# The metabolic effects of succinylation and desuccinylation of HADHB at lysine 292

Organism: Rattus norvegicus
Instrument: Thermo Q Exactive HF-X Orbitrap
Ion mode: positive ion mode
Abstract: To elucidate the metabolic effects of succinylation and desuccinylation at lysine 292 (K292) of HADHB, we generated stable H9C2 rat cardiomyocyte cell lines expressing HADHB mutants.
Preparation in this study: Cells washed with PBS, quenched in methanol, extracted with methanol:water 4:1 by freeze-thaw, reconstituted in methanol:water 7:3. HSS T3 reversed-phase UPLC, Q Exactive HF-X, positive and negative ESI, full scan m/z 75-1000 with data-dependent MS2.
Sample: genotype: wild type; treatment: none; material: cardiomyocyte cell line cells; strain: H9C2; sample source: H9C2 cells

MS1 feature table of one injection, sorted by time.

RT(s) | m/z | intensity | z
113 | 186.996 | 4.5e6 | -
113 | 183.063 | 9.0e5 | -
114 | 271.667 | 8.3e6 | 2
114 | 449.846 | 1.7e6 | -
114 | 387.698 | 1.7e6 | -
114 | 206.040 | 1.0e6 | -
114 | 123.100 | 9.0e5 | -
115 | 224.632 | 5.4e6 | 2
115 | 304.183 | 3.9e6 | 3
115 | 201.461 | 1.8e6 | -
115 | 180.118 | 1.6e6 | -
115 | 324.199 | 1.3e6 | -
115 | 204.995 | 1.3e6 | -
115 | 116.053 | 1.2e6 | -
115 | 187.144 | 1.0e6 | -
115 | 239.636 | 1.0e6 | -
115 | 365.708 | 9.4e5 | -
116 | 591.981 | 3.9e6 | -
116 | 329.200 | 2.2e6 | -
116 | 221.092 | 2.0e6 | -
116 | 244.160 | 1.9e6 | -
116 | 181.993 | 1.6e6 | -
116 | 231.084 | 1.6e6 | -
116 | 210.885 | 1.3e6 | -
116 | 266.793 | 1.2e6 | -
116 | 174.113 | 9.3e5 | -
116 | 396.090 | 4.9e6 | 1
116 | 283.088 | 2.9e6 | -
116 | 233.100 | 1.8e6 | -
116 | 289.090 | 1.6e6 | -
116 | 279.134 | 1.2e6 | -
116 | 205.009 | 9.9e5 | -
116 | 153.034 | 9.5e5 | -
116 | 200.766 | 9.4e5 | -
116 | 143.082 | 9.2e5 | -
117 | 257.661 | 4.6e6 | -
117 | 497.115 | 3.3e6 | 2
117 | 286.495 | 2.3e6 | -
117 | 261.145 | 1.8e6 | -
117 | 175.087 | 1.7e6 | -
117 | 253.144 | 1.4e6 | -
117 | 357.097 | 1.3e6 | -
117 | 151.062 | 1.3e6 | -
117 | 310.176 | 1.2e6 | -
117 | 139.982 | 1.1e6 | -
117 | 162.076 | 9.0e5 | -
118 | 257.409 | 6.1e6 | -
118 | 529.269 | 2.9e6 | 3
118 | 257.160 | 2.9e6 | -
118 | 85.591 | 2.5e6 | -
118 | 281.107 | 2.0e6 | -
118 | 263.069 | 1.3e6 | -
118 | 712.818 | 1.2e6 | -
118 | 113.017 | 1.2e6 | -
118 | 390.228 | 1.1e6 | -
118 | 364.707 | 9.8e5 | -
119 | 367.880 | 1.4e6 | -
119 | 336.948 | 1.2e6 | -
119 | 195.114 | 1.1e6 | -
119 | 236.957 | 1.0e6 | -
119 | 127.123 | 9.2e5 | -
119 | 208.647 | 3.1e6 | -
119 | 354.078 | 3.0e6 | -
119 | 234.080 | 3.0e6 | -
119 | 351.633 | 2.7e6 | -
119 | 478.784 | 2.7e6 | 2
119 | 214.648 | 1.9e6 | -
119 | 223.107 | 1.5e6 | -
119 | 213.983 | 1.5e6 | -
119 | 345.683 | 1.4e6 | -
119 | 597.774 | 1.3e6 | -
119 | 124.039 | 1.3e6 | -
120 | 146.118 | 8.9e6 | 1
120 | 264.081 | 5.4e6 | -
120 | 258.075 | 3.4e6 | -
120 | 344.582 | 3.1e6 | -
120 | 434.473 | 2.5e6 | -
120 | 100.113 | 2.1e6 | -
120 | 405.859 | 1.9e6 | 3
120 | 231.207 | 1.5e6 | -
120 | 234.758 | 1.2e6 | -
120 | 256.264 | 1.1e6 | -
120 | 611.183 | 9.5e5 | -
121 | 461.211 | 6.1e6 | -
121 | 184.097 | 6.1e6 | -
121 | 688.155 | 4.7e6 | 1
121 | 434.223 | 2.8e6 | 2
121 | 94.104 | 2.5e6 | -
121 | 710.139 | 1.6e6 | -
121 | 534.954 | 1.5e6 | -
121 | 215.486 | 1.2e6 | -
121 | 348.070 | 9.3e5 | -
121 | 384.040 | 9.2e5 | -
121 | 169.086 | 9.0e5 | -
122 | 196.097 | 8.4e6 | 1
122 | 625.324 | 2.3e6 | 3
122 | 616.603 | 1.8e6 | -
122 | 256.789 | 1.5e6 | -
122 | 199.098 | 1.2e6 | -
122 | 179.070 | 9.8e5 | -
122 | 89.507 | 5.7e6 | -
122 | 233.078 | 4.9e6 | -
122 | 178.549 | 2.8e6 | 2
122 | 158.035 | 1.9e6 | -
122 | 294.665 | 9.4e5 | -
123 | 201.148 | 3.3e6 | -
123 | 212.150 | 3.0e6 | -
123 | 194.118 | 2.8e6 | -
123 | 245.096 | 2.6e6 | -
123 | 428.748 | 2.3e6 | -
123 | 460.197 | 1.8e6 | -
123 | 274.163 | 1.6e6 | -
123 | 462.212 | 1.4e6 | -
123 | 98.061 | 9.8e5 | -
124 | 362.059 | 1.8e6 | -
124 | 415.531 | 1.5e6 | -
124 | 180.136 | 1.4e6 | -
124 | 315.064 | 9.9e5 | -
124 | 391.285 | 9.0e5 | -
124 | 310.014 | 8.9e5 | -
125 | 232.154 | 1.1e7 | 1
125 | 305.183 | 4.1e6 | 3
125 | 247.129 | 4.0e6 | -
125 | 433.901 | 2.8e6 | -
125 | 194.038 | 2.0e6 | -
125 | 170.562 | 1.9e6 | -
125 | 373.196 | 1.5e6 | -
125 | 429.244 | 1.2e6 | -
125 | 230.643 | 1.2e6 | -
125 | 508.005 | 4.5e6 | -
125 | 223.634 | 1.3e6 | -
125 | 378.876 | 1.2e6 | -
126 | 392.209 | 3.4e6 | 2
126 | 282.147 | 2.3e6 | 2
126 | 424.234 | 1.1e6 | -
126 | 323.200 | 9.2e5 | -
126 | 496.266 | 9.2e5 | -
127 | 496.014 | 1.1e6 | -
127 | 621.939 | 1.1e6 | -
127 | 741.361 | 1.0e6 | -
127 | 150.058 | 9.1e5 | -
128 | 354.536 | 3.1e6 | -
128 | 268.998 | 2.2e6 | -
128 | 248.154 | 1.6e6 | -
128 | 121.029 | 1.2e6 | -
128 | 309.663 | 3.6e6 | 2
128 | 85.591 | 3.4e6 | -
128 | 407.227 | 2.0e6 | -
128 | 307.172 | 1.7e6 | -
128 | 645.270 | 1.4e6 | -
129 | 516.228 | 9.2e6 | 2
129 | 391.232 | 5.6e6 | 2
129 | 274.092 | 5.2e6 | -
129 | 292.103 | 3.2e6 | -
129 | 578.304 | 2.8e6 | -
129 | 740.356 | 2.4e6 | -
129 | 349.183 | 1.8e6 | 3
129 | 423.898 | 1.8e6 | -
129 | 267.146 | 1.7e6 | -
129 | 90.508 | 1.3e6 | -
129 | 529.988 | 1.2e6 | -
129 | 444.582 | 1.2e6 | -
129 | 543.190 | 1.2e6 | -
130 | 392.147 | 5.0e6 | -
130 | 260.481 | 3.1e6 | 3
130 | 390.219 | 2.2e6 | -
130 | 354.870 | 2.1e6 | -
130 | 233.149 | 1.5e6 | -
130 | 504.264 | 1.3e6 | -
130 | 115.087 | 1.1e6 | -
130 | 440.856 | 1.0e6 | -
131 | 539.292 | 3.1e6 | 3
131 | 223.021 | 2.0e6 | -
131 | 426.000 | 1.8e6 | -
131 | 336.513 | 1.6e6 | -
131 | 260.151 | 1.0e6 | -
131 | 549.973 | 8.9e5 | -
131 | 716.306 | 4.9e6 | 1
131 | 203.139 | 3.9e6 | -
131 | 394.214 | 3.3e6 | 2
131 | 346.545 | 3.1e6 | 3
131 | 282.119 | 2.5e6 | -
131 | 472.156 | 1.7e6 | -
131 | 277.125 | 1.2e6 | -
131 | 174.954 | 1.2e6 | -
131 | 611.183 | 9.4e5 | -
132 | 300.671 | 3.9e6 | -
132 | 327.510 | 2.8e6 | -
132 | 408.714 | 2.3e6 | -
132 | 419.741 | 2.0e6 | -
132 | 326.207 | 1.2e6 | -
132 | 202.970 | 1.1e6 | -
132 | 529.981 | 1.1e6 | -
132 | 186.467 | 9.9e5 | -
133 | 275.856 | 4.0e6 | -
133 | 258.663 | 2.4e6 | -
133 | 114.055 | 2.1e6 | -
133 | 265.172 | 1.3e6 | -
134 | 247.115 | 3.6e6 | -
134 | 290.515 | 3.0e6 | 3
134 | 139.988 | 1.1e6 | -
134 | 352.198 | 1.1e6 | -
134 | 439.717 | 7.6e6 | 2
134 | 229.155 | 5.6e6 | -
134 | 620.934 | 4.4e6 | -
134 | 146.081 | 3.6e6 | -
134 | 168.064 | 3.2e6 | -
134 | 279.685 | 2.5e6 | -
134 | 274.176 | 2.2e6 | -
134 | 435.270 | 1.5e6 | -
134 | 295.165 | 1.5e6 | -
134 | 102.614 | 1.3e6 | -
134 | 251.000 | 1.2e6 | -
134 | 297.083 | 1.2e6 | -
135 | 157.083 | 1.1e7 | -
135 | 136.106 | 8.7e6 | -
135 | 149.079 | 8.6e6 | -
135 | 147.099 | 8.0e6 | -
135 | 121.084 | 7.6e6 | -
135 | 173.079 | 7.3e6 | -
135 | 254.092 | 7.2e6 | -
135 | 137.113 | 6.9e6 | -
135 | 419.248 | 6.5e6 | -
135 | 174.085 | 5.9e6 | -
135 | 123.097 | 5.9e6 | -
135 | 350.955 | 4.0e6 | -
135 | 146.091 | 3.6e6 | -
135 | 94.104 | 3.6e6 | -
135 | 190.084 | 3.6e6 | -
135 | 134.090 | 2.9e6 | -
135 | 208.116 | 2.8e6 | -
135 | 231.104 | 2.3e6 | -
135 | 276.191 | 2.0e6 | -
135 | 118.073 | 1.9e6 | -
135 | 120.076 | 1.9e6 | -
135 | 164.101 | 1.9e6 | -
135 | 162.110 | 1.7e6 | -
135 | 248.085 | 1.6e6 | -
135 | 98.981 | 1.5e6 | -
135 | 175.089 | 1.4e6 | -
135 | 95.080 | 1.4e6 | -
135 | 357.261 | 1.1e6 | -
136 | 414.219 | 9.4e6 | 1
136 | 149.112 | 7.4e6 | -
136 | 270.136 | 7.2e6 | -
136 | 376.705 | 3.9e6 | -
136 | 115.055 | 3.4e6 | -
136 | 133.084 | 3.0e6 | -
136 | 536.298 | 2.9e6 | 2
136 | 82.538 | 1.9e6 | -
136 | 431.768 | 1.7e6 | -
136 | 201.089 | 1.7e6 | -
136 | 111.522 | 1.5e6 | -
136 | 94.074 | 1.2e6 | -
136 | 130.142 | 1.2e6 | -
136 | 152.128 | 1.0e6 | -
136 | 229.144 | 1.0e6 | -
136 | 96.043 | 8.9e5 | -
137 | 98.513 | 9.5e6 | -
137 | 102.617 | 7.9e6 | -
137 | 143.073 | 6.2e6 | -
137 | 117.057 | 5.1e6 | -
137 | 142.065 | 4.2e6 | -
137 | 327.845 | 1.8e6 | -
137 | 135.100 | 1.6e6 | -
137 | 99.532 | 1.6e6 | -
137 | 196.990 | 1.5e6 | -
137 | 113.116 | 1.4e6 | -
137 | 519.142 | 1.4e6 | -
137 | 136.112 | 1.3e6 | -
137 | 197.078 | 9.9e5 | -
137 | 249.061 | 5.8e6 | -
137 | 130.065 | 5.6e6 | -
137 | 81.521 | 5.3e6 | -
137 | 350.704 | 4.5e6 | -
137 | 409.186 | 4.4e6 | 1
137 | 376.551 | 3.3e6 | 3
137 | 217.461 | 2.8e6 | -
137 | 160.076 | 2.2e6 | -
137 | 275.110 | 1.9e6 | -
137 | 467.272 | 1.8e6 | 3
137 | 332.693 | 1.6e6 | -
137 | 536.165 | 1.4e6 | -
137 | 200.996 | 1.4e6 | -
137 | 291.167 | 1.3e6 | -
137 | 239.091 | 1.3e6 | -
137 | 98.061 | 1.1e6 | -
138 | 404.203 | 2.0e6 | -
138 | 93.599 | 1.1e6 | -
138 | 611.183 | 8.9e5 | -
139 | 124.039 | 1.2e6 | -
139 | 85.085 | 1.1e6 | -
139 | 157.122 | 9.4e5 | -
140 | 187.095 | 5.8e6 | -
140 | 401.252 | 5.2e6 | -
140 | 201.072 | 4.6e6 | -
140 | 474.291 | 2.6e6 | -
140 | 484.744 | 8.7e6 | 2
140 | 231.170 | 4.2e6 | -
140 | 566.691 | 3.7e6 | -
140 | 410.106 | 3.5e6 | -
140 | 708.608 | 2.8e6 | -
140 | 112.076 | 2.3e6 | -
140 | 357.692 | 1.9e6 | -
140 | 379.224 | 1.6e6 | -
140 | 142.086 | 1.5e6 | -
140 | 165.113 | 1.3e6 | -
140 | 79.587 | 1.2e6 | -
140 | 132.066 | 1.1e6 | -
140 | 262.148 | 1.0e6 | -
141 | 566.886 | 3.9e6 | -
141 | 708.357 | 3.2e6 | -
141 | 529.275 | 3.1e6 | -
141 | 233.059 | 1.9e6 | -
141 | 519.136 | 1.9e6 | -
141 | 196.004 | 1.6e6 | -
141 | 339.403 | 1.5e6 | -
141 | 428.236 | 1.5e6 | -
141 | 143.007 | 1.4e6 | -
141 | 164.930 | 1.3e6 | -
141 | 419.316 | 1.1e6 | -
141 | 217.180 | 1.1e6 | -
141 | 134.045 | 9.9e5 | -
141 | 416.860 | 9.5e5 | -
141 | 179.092 | 9.1e5 | -
142 | 91.055 | 7.2e6 | -
142 | 567.089 | 4.9e6 | -
142 | 141.010 | 4.6e6 | -
142 | 244.012 | 4.1e6 | -
142 | 567.285 | 2.8e6 | -
142 | 246.008 | 1.8e6 | -
142 | 159.048 | 1.5e6 | -
142 | 234.080 | 1.2e6 | -
142 | 231.639 | 1.2e6 | -
142 | 152.016 | 1.1e6 | -
142 | 155.039 | 9.6e5 | -
142 | 200.788 | 9.3e5 | -
142 | 272.825 | 9.2e5 | -
142 | 83.086 | 8.9e5 | -
143 | 119.073 | 1.1e7 | -
143 | 277.105 | 8.1e6 | -
143 | 110.522 | 3.2e6 | -
143 | 545.331 | 3.0e6 | -
143 | 137.015 | 2.3e6 | -
143 | 202.022 | 1.9e6 | -
143 | 222.029 | 1.8e6 | -
143 | 241.074 | 1.7e6 | -
143 | 369.205 | 1.4e6 | -
143 | 152.995 | 1.1e6 | -
143 | 320.168 | 5.8e6 | 2
143 | 365.192 | 2.6e6 | -
143 | 564.293 | 2.4e6 | -
143 | 272.179 | 2.1e6 | -
143 | 206.991 | 1.1e6 | -
144 | 494.943 | 2.5e6 | -
144 | 678.603 | 2.1e6 | -
144 | 174.022 | 1.9e6 | -
144 | 521.671 | 1.7e6 | -
144 | 331.197 | 1.2e6 | -
145 | 494.714 | 9.0e6 | 2
145 | 89.507 | 6.3e6 | -
145 | 264.181 | 3.3e6 | -
145 | 678.357 | 1.9e6 | 2
145 | 293.686 | 1.7e6 | -
145 | 497.278 | 1.6e6 | 2
145 | 730.167 | 1.4e6 | -
145 | 988.426 | 1.4e6 | -
145 | 414.238 | 1.2e6 | -
145 | 191.008 | 1.2e6 | -
145 | 379.876 | 1.0e6 | -
145 | 513.937 | 1.0e7 | 3
145 | 351.191 | 2.0e6 | -
145 | 228.663 | 1.6e6 | -
145 | 265.511 | 1.1e6 | -
145 | 85.029 | 1.1e6 | -
145 | 362.690 | 1.0e6 | -
145 | 365.587 | 9.2e5 | -
146 | 381.526 | 7.5e6 | 3
146 | 443.712 | 1.7e6 | -
146 | 316.190 | 1.4e6 | -
146 | 347.136 | 1.4e6 | -
146 | 470.172 | 1.3e6 | -
146 | 290.533 | 1.3e6 | -
146 | 150.058 | 9.6e5 | -
147 | 284.649 | 1.1e7 | 2
147 | 350.211 | 3.8e6 | 2
147 | 271.158 | 3.5e6 | 3
147 | 923.372 | 2.3e6 | -
147 | 435.246 | 2.2e6 | 2
147 | 478.159 | 2.2e6 | 2
147 | 572.292 | 2.1e6 | -
147 | 490.761 | 1.7e6 | 2
147 | 362.942 | 1.2e6 | -
147 | 197.128 | 1.2e6 | -
148 | 901.393 | 1.0e7 | 1
148 | 244.658 | 8.2e6 | 2
148 | 451.199 | 5.6e6 | 2
148 | 593.267 | 2.6e6 | 2
148 | 235.652 | 2.2e6 | -
148 | 379.542 | 1.8e6 | -
